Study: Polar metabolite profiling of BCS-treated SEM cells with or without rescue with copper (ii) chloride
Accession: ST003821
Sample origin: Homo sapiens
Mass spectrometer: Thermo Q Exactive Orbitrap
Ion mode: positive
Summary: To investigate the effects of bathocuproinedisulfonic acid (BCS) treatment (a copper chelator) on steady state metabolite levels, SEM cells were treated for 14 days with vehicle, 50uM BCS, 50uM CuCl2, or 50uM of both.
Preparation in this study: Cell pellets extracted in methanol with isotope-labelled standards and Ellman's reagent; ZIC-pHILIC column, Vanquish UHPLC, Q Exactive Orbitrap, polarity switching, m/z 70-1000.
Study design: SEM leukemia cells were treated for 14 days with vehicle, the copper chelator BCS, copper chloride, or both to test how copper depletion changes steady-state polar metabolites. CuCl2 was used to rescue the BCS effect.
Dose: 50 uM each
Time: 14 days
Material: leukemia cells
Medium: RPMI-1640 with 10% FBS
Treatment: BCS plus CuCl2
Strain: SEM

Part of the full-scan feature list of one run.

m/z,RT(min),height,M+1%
169.050,4.62,6.4e4,-
173.092,4.64,1.8e5,-
216.086,4.64,9.6e4,-
127.112,4.64,7.0e4,-
173.044,4.67,5.9e5,-
354.335,4.67,9.9e4,-
124.039,4.67,8.8e4,-
149.064,4.67,8.8e4,-
150.001,4.67,7.6e4,-
792.945,4.67,6.8e4,-
762.588,4.67,6.7e4,-
414.058,4.69,2.1e5,-
162.055,4.69,2.0e5,-
102.055,4.69,1.3e5,-
252.997,4.69,8.2e4,-
216.196,4.69,7.9e4,-
267.050,4.69,6.7e4,-
168.065,4.69,6.5e4,-
155.034,4.72,3.6e5,-
130.050,4.72,1.9e5,-
192.087,4.72,1.7e5,-
184.097,4.72,1.4e5,-
451.934,4.72,1.1e5,-
158.081,4.72,9.0e4,-
493.980,4.72,8.9e4,-
179.034,4.72,7.6e4,-
327.077,4.72,7.3e4,-
208.170,4.72,6.9e4,-
194.052,4.72,6.7e4,-
180.066,4.74,2.7e5,-
409.938,4.74,1.6e5,-
381.991,4.74,1.5e5,-
121.028,4.74,1.2e5,-
158.118,4.74,1.1e5,-
90.547,4.74,9.6e4,-
206.066,4.74,9.3e4,-
234.149,4.74,9.1e4,-
413.022,4.74,9.1e4,-
330.007,4.74,7.6e4,-
115.075,4.74,7.0e4,-
